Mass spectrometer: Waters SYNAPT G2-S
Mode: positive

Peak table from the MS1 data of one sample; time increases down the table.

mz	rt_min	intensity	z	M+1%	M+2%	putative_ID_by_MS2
179.0491	1.10	4.2e3	-	-	-
147.0443	1.10	4.0e3	-	-	-
267.0557	1.10	4.0e3	-	-	-
330.0729	1.18	7.4e3	1	14	-
333.0859	1.18	7.3e3	-	-	-
156.9813	1.32	8.2e3	-	-	-
218.1387	1.46	5.3e3	-	-	-
137.0464	1.52	1.6e4	-	-	-
152.0574	1.52	9.4e3	-	-	-
291.0700	1.52	5.4e3	-	-	-
160.0762	1.57	2.2e4	1	13	-
136.0623	1.65	3.0e4	-	-	-
268.1042	1.65	2.2e4	-	-	-	Adenosine, C10H13N5O4 [M+H]+
130.0504	1.85	9.6e3	-	-	-
120.0814	1.93	2.4e5	-	-	-	C8H10N+
166.0861	1.93	2.1e4	-	-	-
188.0709	1.99	2.5e5	1	11	-
146.0604	1.99	1.0e5	-	-	-
217.1047	1.99	5.0e4	-	-	-
144.0811	1.99	3.6e4	-	-	-
118.0655	1.99	3.0e4	-	-	-	C8H8N+
339.0552	1.99	1.1e4	-	-	-
189.0436	1.99	7.6e3	-	-	-
132.0812	1.99	6.4e3	-	-	-
197.1288	2.13	4.9e3	-	-	-
225.1098	2.18	9.4e3	-	-	-
822.8707	2.32	1.5e4	-	-	-
133.0865	2.32	4.6e3	-	-	-
223.0945	2.41	7.6e3	-	-	-
215.1255	2.47	7.5e3	-	-	-
177.1124	2.47	4.1e3	-	-	-
653.8294	2.74	4.9e3	-	-	-
209.0788	2.80	1.6e4	-	-	-
241.1047	3.08	3.4e4	-	-	-
255.1205	3.21	5.1e3	-	-	-
780.9932	3.27	6.9e3	-	-	-
780.3922	3.27	4.7e3	-	-	-
650.8306	3.27	4.2e3	-	-	-
241.1047	3.47	5.1e4	-	-	-
239.0893	3.47	5.6e3	-	-	-
273.1673	3.55	6.3e3	1	9	-
512.5768	3.94	7.1e3	3	83	-
113.9642	4.07	8.4e3	-	-	-
185.1154	4.21	5.6e3	-	-	-
179.0639	4.35	1.6e4	-	-	-
255.1205	4.40	2.8e4	1	9	-
215.1281	4.40	7.5e3	-	-	-
140.0686	4.48	4.6e3	1	14	-
413.2654	4.48	4.2e3	1	24	-
171.1018	4.48	3.9e3	-	-	-
190.9334	5.15	4.9e3	-	-	-
152.0173	5.22	8.1e3	-	-	-
755.3690	5.34	3.5e4	2	49	-
755.1175	5.34	2.1e4	2	136	-
137.9880	5.42	5.7e3	-	-	-
195.9124	5.56	4.6e3	-	-	-
233.0784	5.61	3.9e3	-	-	-
755.3675	5.81	6.6e3	2	75	-
139.9884	5.89	5.4e3	-	-	-
714.7248	5.89	5.1e3	-	-	-
846.8379	5.95	2.9e4	-	-	-
704.8562	5.95	1.0e4	-	-	-
715.5305	5.95	3.9e3	-	-	-
750.3777	6.03	4.3e3	-	-	-
849.6495	6.24	1.0e4	-	-	-
757.3911	6.30	3.5e4	-	-	-
841.5998	6.30	3.3e4	-	-	-
841.4332	6.30	3.3e4	-	-	-
797.0972	6.30	2.6e4	-	-	-
841.3205	6.30	2.0e4	3	134	-
841.7677	6.30	2.0e4	-	-	-
821.4141	6.30	1.8e4	-	-	-
765.1955	6.30	1.6e4	-	-	-
805.4682	6.30	1.6e4	-	-	-
792.4184	6.30	1.6e4	-	-	-
765.2454	6.30	1.5e4	-	-	-
805.4152	6.30	1.2e4	-	-	-
805.6270	6.30	1.2e4	-	-	-
805.6766	6.30	1.1e4	-	-	-
849.8704	6.30	1.0e4	-	-	-
847.6983	6.30	7.7e3	-	-	-
849.0598	6.30	7.2e3	-	-	-
831.0431	6.30	6.7e3	-	-	-
796.2012	6.30	6.4e3	-	-	-
848.1504	6.30	6.1e3	-	-	-
796.9115	6.38	2.3e4	-	-	-
762.0766	6.38	7.9e3	-	-	-
798.1609	6.38	7.0e3	-	-	-
796.4122	6.38	6.2e3	-	-	-
845.6031	6.53	5.2e4	-	-	-
845.4311	6.53	1.4e4	-	-	-
847.9500	6.68	6.7e4	-	-	-
847.9214	6.68	6.1e4	1	16	-
848.0447	6.68	6.0e4	-	-	-
847.8275	6.68	4.7e4	1	26	-
847.9804	6.68	4.5e4	-	-	-
848.1023	6.68	4.3e4	1	17	-
823.1605	6.68	3.8e4	1	25	-
822.9532	6.68	3.4e4	-	-	-
848.0634	6.68	3.2e4	-	-	-
799.4673	6.68	3.2e4	-	-	-
823.2469	6.68	3.2e4	1	41	-
799.4143	6.68	2.7e4	-	-	-
848.2853	6.68	2.1e4	-	-	-
777.3473	6.68	2.1e4	-	-	-
848.4368	6.68	2.0e4	-	-	-
848.3448	6.68	1.8e4	-	-	-
848.4631	6.68	1.8e4	1	43	-
799.3548	6.68	1.6e4	2	53	-
848.5602	6.68	1.5e4	-	-	-
799.9010	6.68	1.5e4	-	-	-
847.6428	6.68	1.5e4	-	-	-
847.5326	6.68	1.4e4	-	-	-
848.3226	6.68	1.4e4	3	126	-
847.6930	6.68	1.4e4	-	-	-
756.4399	6.68	1.3e4	-	-	-
847.0186	6.68	1.3e4	-	-	-
800.1020	6.68	1.3e4	-	-	-
847.1773	6.68	1.3e4	3	148	-
799.0703	6.68	1.3e4	-	-	-
823.7171	6.68	1.3e4	3	97	-
846.9466	6.68	1.2e4	-	-	-
841.9957	6.68	1.2e4	-	-	-
847.4347	6.68	1.1e4	-	-	-
846.7947	6.68	1.1e4	-	-	-
849.0291	6.68	1.1e4	-	-	-
799.0978	6.68	1.1e4	-	-	-
847.5697	6.68	1.0e4	-	-	-
841.6442	6.68	1.0e4	-	-	-
848.6014	6.68	1.0e4	3	94	-
828.8545	6.68	9.8e3	-	-	-
777.3835	6.68	9.6e3	-	-	-
799.7204	6.68	9.5e3	-	-	-
798.6168	6.68	9.3e3	-	-	-
826.0968	6.68	7.9e3	1	69	-
846.6559	6.68	7.9e3	-	-	-
824.0766	6.68	7.9e3	-	-	-
843.3752	6.68	7.0e3	-	-	-
801.3604	6.68	6.9e3	-	-	-
834.1514	6.68	6.8e3	-	-	-
845.2019	6.68	6.7e3	-	-	-
813.7094	6.68	6.1e3	-	-	-
823.0079	6.74	3.8e4	-	-	-
848.1335	6.74	2.4e4	-	-	-
822.8591	6.74	2.0e4	3	149	-
848.4955	6.74	1.5e4	3	84	-
777.4846	6.74	1.4e4	-	-	-
848.3773	6.74	1.1e4	3	110	-
823.4072	6.74	9.8e3	-	-	-
847.4132	6.74	9.3e3	3	113	-
822.4212	6.74	9.2e3	-	-	-
849.2322	6.74	9.1e3	-	-	-
846.1002	6.74	8.2e3	-	-	-
825.8298	6.74	8.0e3	-	-	-
847.0046	6.74	7.0e3	3	194	-
811.5773	6.74	6.9e3	-	-	-
825.1934	6.74	6.4e3	-	-	-
849.4135	6.74	5.9e3	-	-	-
848.8130	6.74	4.9e3	-	-	-
847.4753	6.74	4.4e3	-	-	-
799.9771	6.74	4.3e3	-	-	-
843.9106	6.80	1.2e4	-	-	-
843.1605	6.80	1.0e4	2	117	-
844.1057	6.80	9.6e3	-	-	-
843.3265	6.80	8.4e3	3	144	-
827.9199	6.80	7.7e3	-	-	-
844.2631	6.80	7.4e3	-	-	-
828.1967	6.80	7.4e3	-	-	-
845.5769	6.80	7.2e3	-	-	-
822.8739	6.80	7.1e3	-	-	-
843.2800	6.80	6.8e3	-	-	-
848.9701	6.80	6.7e3	2	117	-
846.2070	6.80	6.4e3	3	187	-
844.2361	6.80	6.1e3	-	-	-
821.7298	6.80	5.0e3	-	-	-
847.0611	6.80	4.7e3	-	-	-
848.5531	6.88	5.1e3	-	-	-
800.8894	6.88	4.4e3	-	-	-
848.1866	6.95	3.9e3	-	-	-
823.0606	7.09	4.8e3	-	-	-
261.1097	7.17	3.3e4	-	-	-
848.0602	7.29	4.0e3	-	-	-
513.3126	7.52	6.8e3	-	-	-
257.1749	7.58	3.3e4	-	-	-
271.1885	7.58	8.1e3	-	-	-
505.9688	7.72	4.8e3	-	-	-
616.1749	7.78	8.9e3	1	41	-
586.3591	7.93	1.6e4	2	58	-
608.8735	7.93	7.6e3	-	-	-
783.5033	7.93	5.3e3	-	-	-
498.3072	8.01	2.4e4	-	-	-
520.3199	8.01	2.3e4	2	52	-
542.3328	8.01	2.0e4	2	53	-
564.3457	8.01	1.4e4	2	66	-
100.9574	8.01	9.7e3	-	-	-
115.9646	8.01	7.5e3	-	-	-
476.6164	8.01	7.2e3	-	-	-
461.9426	8.01	7.1e3	-	-	-
703.9326	8.01	5.7e3	-	-	-
678.9386	8.01	5.2e3	-	-	-
615.3806	8.07	3.5e4	2	67	-
637.3922	8.07	3.3e4	2	55	-
476.2940	8.07	2.6e4	2	44	-
454.2817	8.07	2.2e4	-	-	-
659.4062	8.07	2.0e4	2	62	-
634.9146	8.07	8.8e3	-	-	-
681.9215	8.07	8.6e3	2	54	-
539.9912	8.07	8.4e3	3	79	-
656.9275	8.07	6.6e3	-	-	-
447.2681	8.07	6.6e3	3	62	-
555.0006	8.07	5.9e3	-	-	-
432.5923	8.07	5.2e3	-	-	-
549.3390	8.15	6.3e4	2	55	-
571.3544	8.15	5.6e4	2	55	-
593.3662	8.15	3.9e4	2	58	-
732.4533	8.15	1.6e4	2	85	-
495.9655	8.15	1.6e4	3	83	-
568.8766	8.15	1.5e4	-	-	-
510.6407	8.15	1.3e4	3	75	-
797.5189	8.15	1.1e4	-	-	-
590.8898	8.15	1.0e4	-	-	-
579.3415	8.15	1.0e4	-	-	-
525.3140	8.15	9.5e3	3	78	-
754.9643	8.15	7.7e3	-	-	-
729.9758	8.15	6.9e3	-	-	-
141.9838	8.15	6.8e3	-	-	-
560.3642	8.15	6.4e3	-	-	-
618.0393	8.15	5.7e3	-	-	-
699.4484	8.15	5.2e3	-	-	-
582.3732	8.15	4.9e3	-	-	-
751.9901	8.15	3.9e3	-	-	-
505.3152	8.21	6.5e4	2	49	-
666.4143	8.21	5.6e4	2	67	-
527.3285	8.21	5.5e4	2	56	-
688.4274	8.21	3.3e4	2	75	-
710.4404	8.21	2.5e4	2	71	-
466.6150	8.21	1.8e4	3	63	-
663.9363	8.21	1.8e4	2	70	-
559.3392	8.21	1.7e4	3	90	-
139.9884	8.21	1.7e4	-	-	-
481.2903	8.21	1.6e4	3	76	-
685.9492	8.21	1.3e4	-	-	-
574.0124	8.21	1.2e4	3	97	-
452.2742	8.21	1.1e4	-	-	-
535.3157	8.21	8.9e3	-	-	-
589.0249	8.21	8.0e3	-	-	-
655.4217	8.21	7.9e3	-	-	-
696.4179	8.21	7.5e3	-	-	-
603.3643	8.21	7.5e3	3	78	-
677.4376	8.21	7.2e3	-	-	-
674.9046	8.21	5.0e3	2	71	-
542.3235	8.27	1.7e5	1	32	-	LPC 20:5, C28H48NO7P [M+H]+
600.3758	8.27	9.2e4	2	60	-
622.3882	8.27	8.8e4	2	61	-
644.4015	8.27	6.3e4	2	63	-
483.3027	8.27	5.1e4	-	-	-
461.2893	8.27	4.2e4	-	-	-
515.3128	8.27	3.0e4	3	74	-
529.9879	8.27	2.7e4	3	80	-
619.9109	8.27	2.6e4	-	-	-
761.4746	8.27	2.4e4	2	76	-
597.8981	8.27	2.4e4	-	-	-
608.3671	8.27	2.3e4	1	25	-
544.6633	8.27	1.8e4	3	90	-
783.4864	8.27	1.4e4	2	89	-
652.3936	8.27	1.3e4	1	50	-
630.3781	8.27	1.3e4	2	55	-
608.0370	8.27	1.1e4	-	-	-
633.4099	8.27	1.1e4	-	-	-
622.7108	8.27	1.0e4	3	94	-
805.4987	8.27	8.7e3	2	81	-
652.0610	8.27	4.3e3	-	-	-
556.3496	8.36	1.1e5	2	57	-
578.3624	8.36	9.7e4	2	58	-
695.4352	8.36	7.6e4	2	65	-
717.4488	8.36	4.4e4	2	75	-
485.9621	8.36	3.5e4	3	69	-
739.4613	8.36	2.8e4	2	74	-
564.0104	8.36	2.6e4	3	146	-
500.6376	8.36	2.6e4	3	84	-
692.9575	8.36	2.5e4	-	-	-
578.6855	8.36	2.0e4	3	100	-
714.9713	8.36	1.6e4	-	-	-
593.6948	8.36	1.3e4	3	64	-
562.3571	8.36	1.2e4	-	-	-
725.4387	8.36	9.1e3	-	-	-
736.9825	8.36	9.1e3	2	89	-
706.9600	8.36	6.7e3	-	-	-
656.7343	8.36	6.6e3	-	-	-
728.4672	8.36	5.6e3	-	-	-
592.0426	8.36	5.1e3	-	-	-
494.3236	8.42	2.6e5	-	-	-
651.4092	8.42	1.2e5	2	66	-
534.3368	8.42	9.6e4	1	36	-
512.3238	8.42	8.8e4	-	-	-
673.4229	8.42	8.0e4	2	69	-
534.6601	8.42	4.1e4	3	79	-
519.9851	8.42	3.7e4	3	105	-
648.9318	8.42	3.6e4	2	74	-
768.4823	8.42	3.4e4	2	78	-
670.9444	8.42	2.8e4	-	-	-
790.4954	8.42	2.7e4	2	74	-
549.6701	8.42	2.5e4	-	-	-
612.7081	8.42	2.0e4	3	83	-
812.5077	8.42	1.7e4	-	-	-
681.4141	8.42	1.6e4	-	-	-
627.3852	8.42	1.5e4	3	92	-
642.3951	8.42	1.1e4	-	-	-
766.5063	8.42	1.0e4	-	-	-
523.3428	8.42	8.9e3	-	-	-
660.3993	8.42	7.5e3	-	-	-
611.0568	8.42	6.6e3	3	174	-
727.4446	8.42	5.0e3	-	-	-
607.3833	8.50	1.4e5	2	60	-
629.3967	8.50	1.0e5	2	67	-
724.4566	8.50	6.9e4	2	78	-
184.0738	8.50	5.9e4	-	-	-
746.4698	8.50	4.3e4	2	79	-
604.9056	8.50	4.1e4	-	-	-
490.9684	8.50	2.9e4	-	-	-
583.3585	8.50	2.9e4	3	90	-
505.6447	8.50	2.8e4	-	-	-
743.9909	8.50	2.0e4	-	-	-
598.0336	8.50	1.9e4	3	98	-
567.3681	8.50	1.2e4	-	-	-
754.4595	8.50	9.9e3	-	-	-
661.7392	8.50	8.0e3	-	-	-
145.1228	8.50	7.7e3	-	-	-
638.3838	8.50	7.1e3	-	-	-
683.4188	8.50	5.5e3	-	-	-
189.1487	8.50	4.9e3	-	-	-
568.3390	8.56	3.3e5	-	-	-	LPC 22:6, C30H50NO7P [M+H]+
563.3575	8.56	1.3e5	2	59	-
680.4303	8.56	1.2e5	2	70	-
585.3706	8.56	1.1e5	-	-	-
702.4436	8.56	8.3e4	2	77	-
539.3318	8.56	4.4e4	3	82	-
677.9524	8.56	4.2e4	2	72	-
554.0072	8.56	3.8e4	3	89	-
568.6825	8.56	3.1e4	3	94	-
476.2929	8.56	2.6e4	-	-	-
669.4385	8.56	2.3e4	-	-	-
819.5167	8.56	2.2e4	1	43	-
632.0562	8.56	2.0e4	3	97	-
841.5299	8.56	1.6e4	-	-	-
646.7302	8.56	1.1e4	3	108	-
689.4198	8.56	8.2e3	-	-	-
595.3677	8.56	6.0e3	-	-	-
785.4841	8.56	5.9e3	-	-	-
618.3767	8.56	5.7e3	-	-	-
633.0527	8.56	4.6e3	-	-	-
259.1705	8.56	4.6e3	-	-	-
303.1972	8.56	4.2e3	-	-	-
636.4040	8.65	1.7e5	2	62	-
658.4172	8.65	1.2e5	2	70	-
541.3444	8.65	8.9e4	1	20	-
753.4767	8.65	6.3e4	2	81	-
633.9257	8.65	5.3e4	-	-	-
509.9811	8.65	4.5e4	3	78	-
524.6563	8.65	4.2e4	3	78	-
775.4900	8.65	4.0e4	2	79	-
588.0302	8.65	3.6e4	3	91	-
666.4073	8.65	3.0e4	1	45	-
602.7053	8.65	2.8e4	3	87	-
625.4118	8.65	2.6e4	-	-	-
617.3808	8.65	2.2e4	3	86	-
666.0777	8.65	1.2e4	-	-	-
680.7534	8.65	7.0e3	-	-	-
124.9649	8.65	6.8e3	-	-	-
203.1645	8.65	5.6e3	-	-	-
829.5114	8.65	4.7e3	-	-	-
249.1697	8.65	3.9e3	-	-	-
614.3911	8.71	1.4e5	2	65	-
709.4504	8.71	9.9e4	2	73	-
731.4641	8.71	6.8e4	2	84	-
497.3176	8.71	6.1e4	-	-	-
558.6791	8.71	4.6e4	3	85	-
706.9727	8.71	3.8e4	2	78	-
573.6891	8.71	3.2e4	-	-	-
826.5238	8.71	2.3e4	1	55	-
603.3996	8.71	2.2e4	-	-	-
636.7279	8.71	1.9e4	3	98	-
651.7376	8.71	1.5e4	-	-	-
623.3798	8.71	1.1e4	-	-	-
635.0749	8.71	9.8e3	3	120	-
159.1384	8.71	9.2e3	-	-	-
824.5468	8.71	8.8e3	-	-	-
740.4500	8.71	7.4e3	-	-	-
649.7495	8.71	7.3e3	-	-	-
626.3817	8.71	5.0e3	-	-	-
281.1836	8.71	4.2e3	-	-	-
288.1917	8.71	4.0e3	-	-	-
687.4378	8.77	1.2e5	2	69	-
592.3778	8.77	1.1e5	2	62	-
570.3630	8.77	1.0e5	-	-	-
184.0736	8.77	9.6e4	-	-	-
782.4972	8.77	4.4e4	2	79	-
684.9595	8.77	4.3e4	-	-	-
529.3280	8.77	3.9e4	-	-	-
804.5105	8.77	3.1e4	-	-	-
